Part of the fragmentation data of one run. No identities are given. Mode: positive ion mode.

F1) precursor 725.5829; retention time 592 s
|mass|Int.|
|---|---|
|725.584|13|
|723.552|4|
|687.437|9|
|686.436|46|
|685.434|100|
|588.532|5|

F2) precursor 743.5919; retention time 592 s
|mass|Int.|
|---|---|
|743.597|100|
|741.576|22|
|741.495|11|
|740.655|6|
|740.567|5|
|728.607|7|
|726.586|15|
|725.585|11|
|725.547|15|
|685.440|6|
|673.618|6|
|606.558|10|
|605.570|5|
|605.527|10|
|199.149|5|
|184.078|23|
|149.130|6|
|146.989|5|

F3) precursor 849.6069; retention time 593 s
|mass|Int.|
|---|---|
|849.601|100|
|847.668|18|
|847.620|18|
|847.573|18|
|819.584|12|
|818.597|8|
|817.567|12|
|783.555|9|
|782.561|14|
|781.611|11|
|780.626|25|
|780.545|8|
|779.618|9|
|778.613|12|
|272.139|7|
|257.072|7|
|216.928|16|
|184.077|12|

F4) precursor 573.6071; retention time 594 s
|mass|Int.|
|---|---|
|573.606|100|
|571.585|11|
|571.515|5|
|571.453|2|
|570.588|9|
|570.487|2|
|569.548|2|
|558.508|1|
|540.479|2|
|335.332|2|
|319.312|1|
|307.315|2|
|291.275|2|
|282.288|2|
|268.292|2|
|264.270|5|
|252.264|1|
|107.089|1|

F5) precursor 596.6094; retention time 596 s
|mass|Int.|
|---|---|
|596.610|100|
|594.594|13|
|593.560|3|
|580.477|1|
|422.378|2|
|328.320|3|
|312.328|3|
|311.313|2|
|310.305|4|
|300.293|2|
|298.295|1|
|284.247|1|
|283.268|3|
|282.279|3|
|266.278|3|
|265.274|6|
|264.269|6|
|145.110|1|

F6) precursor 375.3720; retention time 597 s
|mass|Int.|
|---|---|
|375.372|100|
|361.351|1|
|360.353|3|
|347.332|1|
|346.358|1|
|151.126|1|
|135.095|1|
|124.103|1|
|123.094|3|
|121.079|1|
|110.086|1|
|109.082|16|

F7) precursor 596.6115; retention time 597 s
|mass|Int.|
|---|---|
|596.610|100|
|594.589|12|
|594.498|3|
|594.441|2|
|593.556|2|
|593.484|1|
|340.360|4|
|339.352|1|
|329.322|1|
|328.322|3|
|310.306|3|
|300.286|3|
|298.311|1|
|293.303|1|
|283.282|1|
|282.279|2|
|265.275|3|
|264.259|2|

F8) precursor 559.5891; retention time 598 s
|mass|Int.|
|---|---|
|559.590|100|
|557.567|5|
|557.487|2|
|557.410|2|
|556.580|2|
|556.475|2|
|542.488|1|
|540.485|1|
|529.546|1|
|529.468|1|
|527.510|1|
|512.458|2|
|512.420|1|
|500.451|1|
|496.448|1|
|402.379|1|
|292.157|1|
|264.272|1|

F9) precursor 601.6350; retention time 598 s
|mass|Int.|
|---|---|
|601.636|100|
|599.617|21|
|599.450|2|
|598.596|7|
|598.555|6|
|598.470|3|
|586.600|2|
|585.604|6|
|585.522|2|
|584.542|2|
|572.590|1|
|571.594|4|
|571.564|3|
|305.294|2|
|283.206|1|
|282.290|1|
|264.277|1|
|237.112|1|

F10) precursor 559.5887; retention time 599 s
|mass|Int.|
|---|---|
|559.590|100|
|557.563|5|
|557.523|5|
|557.439|2|
|556.589|2|
|556.485|2|
|544.520|1|
|543.525|2|
|543.447|2|
|542.501|1|
|541.511|2|
|541.483|2|
|540.479|1|
|530.470|1|
|443.342|1|
|292.156|1|
|203.110|1|
|145.110|1|

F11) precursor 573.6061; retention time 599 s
|mass|Int.|
|---|---|
|573.605|100|
|571.588|13|
|571.516|6|
|571.423|3|
|570.581|12|
|570.529|5|
|570.465|3|
|554.521|2|
|554.463|2|
|335.342|2|
|335.301|2|
|320.333|2|
|292.301|2|
|282.277|2|
|270.226|2|
|268.296|3|
|264.268|8|
|252.274|2|

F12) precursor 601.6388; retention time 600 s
|mass|Int.|
|---|---|
|601.637|100|
|599.613|12|
|599.568|7|
|599.459|1|
|599.411|1|
|598.608|5|
|598.566|4|
|586.601|1|
|586.555|1|
|585.608|3|
|584.564|1|
|584.518|1|
|571.582|3|
|571.520|1|
|334.335|1|
|333.328|1|
|305.299|1|
|264.269|1|

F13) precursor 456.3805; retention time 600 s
|mass|Int.|
|---|---|
|456.380|100|
|191.090|7|
|190.088|50|
|148.082|3|

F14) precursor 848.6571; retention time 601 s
|mass|Int.|
|---|---|
|848.656|100|
|846.631|2|
|846.578|1|
|845.671|2|
|844.658|2|
|819.595|1|
|818.583|3|
|817.581|4|
|790.566|1|
|789.567|2|
|782.566|1|
|781.622|1|
|780.619|2|
|775.572|2|
|641.523|1|
|484.330|2|
|243.065|3|
|184.078|1|

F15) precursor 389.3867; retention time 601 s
|mass|Int.|
|---|---|
|389.385|100|
|375.369|1|
|374.356|4|
|333.302|1|
|150.114|1|
|149.116|2|
|137.108|1|
|136.104|1|
|135.094|2|
|124.101|1|
|123.098|19|

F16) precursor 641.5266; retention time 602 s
|mass|Int.|
|---|---|
|641.522|100|
|639.646|14|
|639.570|18|
|639.538|17|
|639.401|3|
|638.647|3|
|638.591|4|
|638.546|5|
|624.511|3|
|613.635|5|
|612.624|6|
|612.579|3|
|611.622|17|
|611.526|4|
|576.529|3|
|331.309|5|
|292.279|2|
|109.104|2|

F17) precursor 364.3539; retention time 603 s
|mass|Int.|
|---|---|
|364.356|100|
|362.302|1|
|362.265|1|
|322.343|10|
|322.294|1|
|318.241|1|
|109.080|1|

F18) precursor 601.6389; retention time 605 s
|mass|Int.|
|---|---|
|601.638|100|
|599.618|5|
|598.619|2|
|598.543|1|
|585.597|1|
|571.600|1|

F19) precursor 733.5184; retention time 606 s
|mass|Int.|
|---|---|
|733.522|100|
|731.725|5|
|731.664|7|
|731.597|8|
|731.552|8|
|730.720|3|
|730.664|7|
|730.551|3|
|714.597|3|
|665.589|3|
|664.590|5|
|376.298|6|
|257.085|4|
|256.070|5|
|243.064|5|
|242.056|12|
|241.051|4|
|184.076|17|

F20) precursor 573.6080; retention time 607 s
|mass|Int.|
|---|---|
|573.609|100|
|571.593|5|
|571.520|8|
|571.443|4|
|570.592|8|
|570.483|2|
|554.535|1|
|542.481|1|
|335.337|1|
|320.329|1|
|307.304|2|
|294.300|1|
|293.289|4|
|268.300|2|
|264.268|1|
|179.148|1|
|109.107|2|
|107.095|1|

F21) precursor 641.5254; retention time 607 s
|mass|Int.|
|---|---|
|641.526|100|
|639.664|24|
|639.546|32|
|638.584|11|
|638.521|8|
|638.463|4|
|627.640|5|
|621.584|7|
|613.641|19|
|612.628|10|
|612.575|7|
|611.621|28|
|609.601|8|
|345.330|4|
|338.376|5|
|331.310|6|
|264.280|5|
|254.276|4|

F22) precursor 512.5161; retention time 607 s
|mass|Int.|
|---|---|
|512.516|100|
|510.481|1|
|510.424|1|
|509.434|1|
|496.503|1|
|482.488|1|
|482.333|1|
|413.372|1|
|316.297|1|
|311.278|1|
|284.261|1|
|283.261|2|
|256.264|3|
|232.141|1|
|120.089|1|

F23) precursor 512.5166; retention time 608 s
|mass|Int.|
|---|---|
|512.516|100|
|482.392|1|
|330.312|1|
|283.264|1|
|256.265|1|
|256.214|1|
|232.134|1|

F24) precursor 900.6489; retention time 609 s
|mass|Int.|
|---|---|
|834.670|19|
|833.666|53|
|832.661|100|
|832.456|4|

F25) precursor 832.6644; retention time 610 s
|mass|Int.|
|---|---|
|832.663|100|
|203.057|1|

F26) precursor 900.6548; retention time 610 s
|mass|Int.|
|---|---|
|834.670|16|
|833.670|51|
|832.667|100|

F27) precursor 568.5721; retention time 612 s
|mass|Int.|
|---|---|
|568.580|100|
|566.567|12|
|566.510|3|
|551.560|8|
|550.557|19|
|532.540|3|
|344.333|3|
|312.328|3|
|302.308|3|
|300.291|5|
|285.296|8|
|284.294|41|
|282.283|8|
|267.288|5|
|266.285|15|
|265.278|5|
|264.269|21|
|252.268|6|

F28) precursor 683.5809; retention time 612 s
|mass|Int.|
|---|---|
|683.580|100|
|681.642|1|
|681.573|4|
|681.368|1|
|680.611|2|
|680.563|2|
|668.602|2|
|652.572|2|
|651.553|6|
|592.533|4|
|591.530|7|
|430.312|1|
|429.311|5|
|397.326|2|
|370.306|2|
|370.275|2|
|369.298|14|
|115.040|1|

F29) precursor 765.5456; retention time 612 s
|mass|Int.|
|---|---|
|765.549|100|
|763.689|14|
|763.598|12|
|763.537|7|
|762.690|12|
|762.614|8|
|747.697|13|
|746.679|19|
|735.533|9|
|734.515|11|
|733.515|24|
|705.505|9|
|692.493|6|
|691.498|9|
|282.275|6|
|243.065|20|
|185.080|9|
|184.075|26|

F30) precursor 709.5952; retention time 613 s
|mass|Int.|
|---|---|
|709.594|100|
|707.674|3|
|707.611|2|
|707.554|4|
|706.612|1|
|691.613|1|
|678.571|2|
|677.569|5|
|618.552|2|
|617.551|7|
|455.332|2|
|429.318|3|
|396.317|2|
|395.311|9|
|370.300|2|
|369.297|7|
|337.263|1|
|115.040|2|

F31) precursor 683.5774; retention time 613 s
|mass|Int.|
|---|---|
|683.581|100|
|681.582|5|
|681.504|3|
|680.624|3|
|680.569|2|
|668.615|2|
|664.594|2|
|652.557|3|
|652.481|2|
|651.546|5|
|592.534|4|
|591.528|8|
|429.316|5|
|397.341|1|
|370.293|4|
|369.299|13|
|369.253|3|
|115.043|3|

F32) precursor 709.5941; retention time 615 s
|mass|Int.|
|---|---|
|709.592|100|
|707.684|5|
|707.565|4|
|706.638|2|
|706.600|1|
|678.563|2|
|677.567|6|
|618.554|4|
|617.548|6|
|479.354|1|
|456.331|1|
|455.336|2|
|429.322|3|
|396.314|2|
|395.310|8|
|370.301|2|
|369.298|6|
|115.040|1|

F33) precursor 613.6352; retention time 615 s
|mass|Int.|
|---|---|
|613.638|100|
|611.625|6|
|611.555|4|
|610.627|6|
|610.537|1|
|610.355|1|
|585.603|7|
|585.525|1|
|584.620|1|
|583.587|3|
|333.325|1|
|328.257|1|
|305.305|1|
|305.277|1|
|300.278|1|
|282.282|1|
|252.242|1|
|164.101|1|

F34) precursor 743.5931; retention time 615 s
|mass|Int.|
|---|---|
|743.594|100|
|741.724|8|
|741.663|9|
|741.568|10|
|740.726|5|
|740.683|7|
|740.623|4|
|740.572|6|
|739.560|2|
|726.621|2|
|725.598|3|
|722.572|2|
|673.534|3|
|458.464|3|
|377.232|2|
|317.202|2|
|184.073|6|
|149.138|2|

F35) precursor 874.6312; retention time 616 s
|mass|Int.|
|---|---|
|808.654|15|
|807.651|60|
|806.650|100|

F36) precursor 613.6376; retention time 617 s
|mass|Int.|
|---|---|
|613.636|100|
|611.631|10|
|611.564|4|
|611.506|2|
|610.630|7|
|610.531|2|
|610.473|1|
|599.619|1|
|596.550|1|
|585.603|7|
|583.578|2|
|363.370|1|
|335.350|2|
|333.317|1|
|305.286|2|
|305.261|1|
|283.272|1|
|282.282|1|

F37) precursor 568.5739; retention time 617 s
|mass|Int.|
|---|---|
|568.578|100|
|566.559|5|
|566.492|22|
|566.407|2|
|550.551|4|
|340.360|2|
|300.294|2|
|300.201|3|
|299.200|13|
|298.218|8|
|284.285|5|
|282.283|3|
|271.204|4|
|269.300|3|
|268.300|19|
|268.255|3|
|266.276|4|
|264.270|4|

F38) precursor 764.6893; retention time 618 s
|mass|Int.|
|---|---|
|764.687|100|
|762.670|19|
|761.735|12|
|761.637|7|
|761.566|9|
|748.694|15|
|747.683|55|
|747.589|8|
|746.678|100|
|734.508|8|
|733.522|20|
|716.659|9|
|364.316|12|
|283.280|10|
|282.277|33|
|264.257|7|
|184.078|31|
|137.138|8|

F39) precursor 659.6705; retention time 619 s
|mass|Int.|
|---|---|
|659.669|100|
|657.651|27|
|657.534|5|
|656.638|8|
|656.602|5|
|656.541|3|
|656.457|3|
|639.656|5|
|628.660|4|
|627.620|3|
|625.641|6|
|625.588|3|
|591.553|4|
|591.497|2|
|590.544|15|
|378.388|4|
|377.381|9|
|366.361|3|

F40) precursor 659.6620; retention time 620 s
|mass|Int.|
|---|---|
|657.660|100|
|657.555|28|
|656.633|23|
|656.542|7|
|640.575|6|
|639.655|11|
|639.597|7|
|629.628|12|
|628.670|6|
|627.653|12|
|627.586|6|
|625.636|12|
|592.553|7|
|591.547|11|
|590.544|48|
|377.390|29|
|347.341|10|
|283.309|8|

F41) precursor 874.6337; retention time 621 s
|mass|Int.|
|---|---|
|872.651|5|
|809.680|5|
|808.648|17|
|807.651|41|
|806.652|100|
|199.110|6|

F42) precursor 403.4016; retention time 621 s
|mass|Int.|
|---|---|
|403.403|100|
|389.381|1|
|388.377|4|
|386.369|1|
|151.127|1|
|149.113|2|
|136.106|1|
|135.094|1|
|124.102|1|
|123.097|15|
|122.092|1|
|110.090|1|

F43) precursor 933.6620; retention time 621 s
|mass|Int.|
|---|---|
|933.658|100|
|931.649|22|
|931.538|6|
|930.629|5|
|930.562|3|
|929.630|5|
|918.646|3|
|917.644|4|
|916.656|10|
|915.654|25|
|913.642|3|
|903.644|4|
|902.643|8|
|901.626|11|
|807.643|4|
|806.658|5|
|270.084|5|
|226.948|2|

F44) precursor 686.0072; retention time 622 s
|mass|Int.|
|---|---|
|686.003|74|
|683.685|18|
|683.570|100|
|683.460|10|
|682.634|6|
|670.617|7|
|669.620|13|
|668.612|14|
|656.656|6|
|620.429|26|
|617.502|13|
|616.567|9|
|592.536|6|
|431.392|6|
|429.425|9|
|401.386|7|
|369.289|9|
|360.043|6|

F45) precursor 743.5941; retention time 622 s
|mass|Int.|
|---|---|
|743.595|100|
|741.723|6|
|741.585|14|
|740.701|4|
|740.668|3|
|740.585|7|
|739.665|2|
|726.656|2|
|726.580|3|
|725.581|2|
|708.580|2|
|678.563|2|
|677.574|2|
|605.576|2|
|605.531|2|
|465.299|2|
|441.239|2|
|184.077|8|

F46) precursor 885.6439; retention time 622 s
|mass|Int.|
|---|---|
|885.640|100|
|883.714|5|
|883.660|8|
|883.555|3|
|882.771|4|
|882.642|9|
|881.686|4|
|881.648|3|
|867.632|3|
|867.591|2|
|822.652|3|
|461.268|3|
|283.022|5|
|264.287|3|
|242.043|2|
|199.106|4|
|184.080|4|
|158.967|3|

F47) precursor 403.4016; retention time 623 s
|mass|Int.|
|---|---|
|403.401|100|
|389.379|1|
|388.377|4|
|149.109|1|
|136.104|2|
|135.094|1|
|124.095|1|
|123.096|17|

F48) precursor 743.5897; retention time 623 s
|mass|Int.|
|---|---|
|743.594|100|
|741.745|4|
|741.583|13|
|741.517|4|
|741.452|2|
|740.712|5|
|740.663|3|
|740.575|5|
|725.582|2|
|678.590|2|
|677.565|2|
|465.291|1|
|366.197|2|
|312.291|1|
|283.209|1|
|229.149|1|
|184.075|3|
|146.989|2|

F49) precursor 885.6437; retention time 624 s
|mass|Int.|
|---|---|
|885.637|100|
|883.670|6|
|883.626|6|
|882.668|3|
|882.580|5|
|881.623|3|
|867.631|5|
|822.657|4|
|283.018|2|
|257.088|3|
|256.073|3|
|243.062|7|
|242.052|4|
|226.955|6|
|217.159|2|
|199.112|6|
|184.085|3|
|178.092|3|

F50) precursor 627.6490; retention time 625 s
|mass|Int.|
|---|---|
|627.651|100|
|625.621|6|
|625.562|6|
|624.632|2|
|613.645|5|
|612.603|2|
|611.626|2|
|599.614|7|
|598.585|2|
|597.614|2|
|538.211|2|
|349.345|3|
|340.361|2|
|334.352|2|
|333.325|2|
|305.291|3|
|280.308|2|
|159.090|2|

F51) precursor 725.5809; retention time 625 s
|mass|Int.|
|---|---|
|725.586|100|
|723.629|12|
|723.569|24|
|723.504|4|
|723.442|5|
|722.656|6|
|722.610|9|
|722.570|11|
|722.474|4|
|721.548|4|
|686.426|9|
|685.435|12|
|667.489|5|
|666.470|11|
|590.538|4|
|543.512|6|
|542.487|11|
|146.981|4|

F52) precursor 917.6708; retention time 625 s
|mass|Int.|
|---|---|
|917.663|100|
|915.629|8|
|915.556|4|
|914.738|2|
|914.617|3|
|887.648|3|
|886.640|6|
|885.619|6|
|852.694|2|
|851.704|4|
|851.660|5|
|850.664|10|
|849.631|2|
|843.630|3|
|833.663|3|
|709.603|2|
|257.077|2|
|243.066|4|

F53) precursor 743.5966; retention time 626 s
|mass|Int.|
|---|---|
|743.595|100|
|741.680|2|
|741.590|4|
|741.473|1|
|740.734|2|
|740.634|2|
|740.593|1|
|739.701|1|
|723.623|1|
|679.592|6|
|678.597|8|
|605.536|1|
|459.432|1|
|458.476|1|
|377.221|1|
|366.200|1|
|365.299|1|
|184.078|1|

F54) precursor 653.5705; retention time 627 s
|mass|Int.|
|---|---|
|653.568|100|
|651.662|1|
|651.600|2|
|651.555|2|
|650.655|2|
|650.613|1|
|650.559|2|
|650.511|1|
|562.529|1|
|561.518|2|
|385.354|1|
|340.286|2|
|339.282|10|
|337.252|1|
|268.298|4|
|264.257|1|
|254.291|1|
|115.043|3|

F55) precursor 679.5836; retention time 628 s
|mass|Int.|
|---|---|
|679.583|100|
|677.675|1|
|677.619|1|
|677.572|3|
|677.522|2|
|676.674|2|
|676.625|1|
|676.568|1|
|675.660|1|
|663.591|1|
|644.637|1|
|588.542|1|
|587.530|4|
|366.308|1|
|365.303|4|
|340.285|1|
|339.284|4|
|115.042|3|

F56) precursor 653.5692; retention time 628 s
|mass|Int.|
|---|---|
|653.568|100|
|651.670|1|
|651.603|2|
|651.555|3|
|650.614|1|
|634.586|2|
|562.532|1|
|561.526|4|
|561.491|1|
|353.366|1|
|340.284|1|
|339.282|10|
|282.286|1|
|268.299|2|
|264.270|2|
|115.042|2|
|115.028|1|
|109.111|1|

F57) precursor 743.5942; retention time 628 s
|mass|Int.|
|---|---|
|743.595|100|
|741.726|3|
|741.651|2|
|741.593|3|
|741.539|2|
|741.513|2|
|740.718|2|
|740.651|2|
|740.606|2|
|740.550|1|
|725.584|1|
|680.573|1|
|679.593|8|
|679.466|1|
|678.603|11|
|605.535|1|
|279.267|1|
|184.075|4|

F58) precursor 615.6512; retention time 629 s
|mass|Int.|
|---|---|
|615.651|100|
|613.635|9|
|613.472|1|
|586.612|1|
|585.602|3|

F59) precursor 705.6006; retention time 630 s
|mass|Int.|
|---|---|
|705.597|100|
|703.701|6|
|703.651|6|
|703.557|14|
|702.690|6|
|702.624|5|
|702.571|2|
|701.694|2|
|613.557|3|
|448.341|3|
|448.310|3|
|447.320|6|
|378.329|2|
|366.306|4|
|365.303|5|
|365.258|4|
|185.081|3|
|184.075|22|

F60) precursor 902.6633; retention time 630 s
|mass|Int.|
|---|---|
|902.675|5|
|837.676|8|
|836.669|30|
|835.680|52|
|834.679|100|
|834.531|9|
|833.654|21|
|832.662|36|

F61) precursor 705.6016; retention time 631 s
|mass|Int.|
|---|---|
|705.599|100|
|703.662|10|
|703.617|5|
|703.557|12|
|703.470|3|
|702.706|6|
|702.647|4|
|702.591|4|
|701.711|2|
|701.678|2|
|671.654|2|
|613.531|3|
|448.324|4|
|447.321|7|
|366.310|2|
|365.297|12|
|184.077|20|
|115.037|4|

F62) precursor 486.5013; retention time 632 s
|mass|Int.|
|---|---|
|486.500|100|
|484.414|47|
|484.319|3|
|219.123|4|
|219.091|2|
|218.119|29|

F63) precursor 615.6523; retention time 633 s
|mass|Int.|
|---|---|
|615.652|100|
|613.637|4|
|585.607|1|

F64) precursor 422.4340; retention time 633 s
|mass|Int.|
|---|---|
|422.431|100|
|420.414|19|
|419.384|6|
|404.411|11|
|404.364|10|
|394.460|6|
|394.430|7|
|376.287|4|
|351.369|5|
|350.377|17|
|350.293|5|
|336.364|4|
|321.146|12|
|221.056|11|
|168.176|4|
|146.981|6|
|109.082|7|

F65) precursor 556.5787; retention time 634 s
|mass|Int.|
|---|---|
|556.579|100|
|554.570|10|
|554.528|6|
|554.237|2|
|541.503|2|
|540.557|2|
|536.507|2|
|528.488|2|
|527.486|3|
|466.438|2|
|313.111|2|
|286.197|2|
|280.153|2|
|264.192|2|
|247.109|2|
|220.140|2|
|198.105|2|
|109.071|2|

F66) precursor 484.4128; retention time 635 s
|mass|Int.|
|---|---|
|484.411|100|
|482.450|4|
|482.415|4|
|437.259|2|
|397.313|2|
|396.368|13|
|379.329|2|
|219.122|6|
|218.190|5|
|218.119|38|
|218.069|6|
|218.035|2|
|211.125|2|
|190.166|3|
|133.098|2|
|122.091|2|
|121.104|2|
|95.094|2|

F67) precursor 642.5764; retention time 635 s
|mass|Int.|
|---|---|
|642.576|100|
|640.683|4|
|640.584|12|
|639.676|4|
|639.633|6|
|627.629|4|
|614.644|20|
|614.590|9|
|613.635|92|
|612.632|7|
|612.588|5|
|611.629|13|
|611.573|5|
|390.333|4|
|333.330|17|

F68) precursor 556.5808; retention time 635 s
|mass|Int.|
|---|---|
|556.575|100|
|554.574|6|
|554.515|3|
|554.466|3|
|553.242|2|
|519.460|2|
|303.241|2|
|291.283|2|
|240.275|2|
|226.253|2|
|219.215|2|
|149.126|2|
|123.117|2|

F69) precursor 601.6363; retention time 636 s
|mass|Int.|
|---|---|
|601.635|100|
|599.628|6|
|599.486|1|
|599.422|1|
|598.628|1|
|598.580|1|
|598.484|1|
|585.591|1|
|585.514|1|
|571.584|1|
|571.526|1|
|518.529|1|
|336.344|1|
|335.331|1|
|320.312|1|
|264.272|1|

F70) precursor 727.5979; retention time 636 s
|mass|Int.|
|---|---|
|727.599|100|
|725.588|18|
|725.492|7|
|724.618|9|
|724.562|13|
|723.626|5|
|723.567|4|
|710.602|5|
|709.595|7|
|686.426|6|
|685.425|8|
|685.378|7|
|667.456|7|
|542.488|9|
|447.324|4|
|184.079|5|
|173.131|4|
|146.983|5|

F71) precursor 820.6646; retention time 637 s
|mass|Int.|
|---|---|
|820.665|100|
|818.640|5|
|818.589|8|
|817.670|3|
|817.601|4|
|816.580|3|
|775.604|2|
|774.591|3|
|686.627|3|
|618.571|5|
|617.571|3|
|616.575|6|
|616.541|6|
|463.222|2|
|311.236|2|
|226.954|17|
|184.080|4|
|158.968|20|

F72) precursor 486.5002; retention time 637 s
|mass|Int.|
|---|---|
|486.501|100|
|484.407|18|
|484.296|2|
|483.465|2|
|456.454|3|
|400.980|1|
|398.375|2|
|305.242|1|
|296.210|1|
|290.272|1|
|268.300|1|
|228.228|3|
|220.126|2|
|219.120|5|
|218.189|2|
|218.122|12|
|218.061|1|
|201.167|2|

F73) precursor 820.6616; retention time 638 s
|mass|Int.|
|---|---|
|820.663|100|
|818.641|5|
|818.579|4|
|817.694|2|
|817.576|4|
|817.501|2|
|751.574|2|
|738.574|2|
|669.602|2|
|618.534|2|
|617.544|3|
|616.558|4|
|616.472|2|
|397.288|2|
|226.953|14|
|184.070|2|
|167.984|2|
|158.969|13|

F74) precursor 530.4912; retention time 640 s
|mass|Int.|
|---|---|
|530.490|100|
|528.550|4|
|528.494|2|
|527.534|2|
|514.520|2|
|513.520|12|
|512.517|29|
|510.511|2|

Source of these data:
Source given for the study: animalia
Mass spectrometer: maXis
Preparation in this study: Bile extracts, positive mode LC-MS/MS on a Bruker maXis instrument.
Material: bile
Method: positive mode LC-MS/MS, maXis
Title: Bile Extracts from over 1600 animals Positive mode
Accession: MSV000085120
